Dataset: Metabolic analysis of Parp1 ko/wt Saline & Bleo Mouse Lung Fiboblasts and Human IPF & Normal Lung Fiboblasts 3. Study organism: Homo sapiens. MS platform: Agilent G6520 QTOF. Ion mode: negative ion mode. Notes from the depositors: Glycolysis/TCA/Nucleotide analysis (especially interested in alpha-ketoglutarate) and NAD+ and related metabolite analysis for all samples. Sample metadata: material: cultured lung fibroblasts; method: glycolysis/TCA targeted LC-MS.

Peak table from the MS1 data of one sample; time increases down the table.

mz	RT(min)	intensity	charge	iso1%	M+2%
785.976	2.92	3.9e3	-	-	-
730.548	2.92	2.7e3	-	-	-
731.540	2.92	1.4e3	-	-	-
662.474	2.92	1.1e3	1	55	-
479.217	2.92	8.3e2	-	-	-
968.582	2.92	8.3e2	-	-	-
223.022	2.96	9.2e2	-	-	-
183.067	2.96	8.4e2	-	-	-
995.618	2.96	8.3e2	-	-	-
112.023	2.97	2.6e3	-	-	-
425.158	2.97	1.3e3	1	43	-
256.061	2.97	9.2e2	-	-	-
231.044	2.97	8.0e2	-	-	-
897.566	2.99	8.7e2	1	70	-
194.074	2.99	8.2e2	-	-	-
355.093	3.01	1.7e3	-	-	-
143.107	3.01	1.0e3	-	-	-
531.301	3.01	8.1e2	-	-	-
735.517	3.02	3.8e3	-	-	-
266.089	3.02	3.0e3	1	22	-
731.527	3.02	1.3e3	-	-	-
135.047	3.02	1.3e3	-	-	-
905.625	3.02	1.1e3	1	53	-
676.509	3.02	1.1e3	-	-	-
128.036	3.02	8.2e2	-	-	-
304.063	3.04	1.2e3	-	-	-
327.108	3.04	1.0e3	-	-	-
852.593	3.04	8.3e2	-	-	-
839.995	3.06	7.8e2	-	-	-
853.500	3.07	1.5e3	-	-	-
829.538	3.07	8.8e2	-	-	-
254.095	3.09	1.7e3	-	-	-
759.532	3.09	1.5e3	-	-	-
152.035	3.09	1.4e3	-	-	-
851.579	3.09	1.2e3	-	-	-
827.565	3.09	1.1e3	-	-	-
732.513	3.09	8.7e2	-	-	-
863.488	3.09	7.9e2	-	-	-
680.584	3.09	7.8e2	-	-	-
711.495	3.11	2.7e3	-	-	-
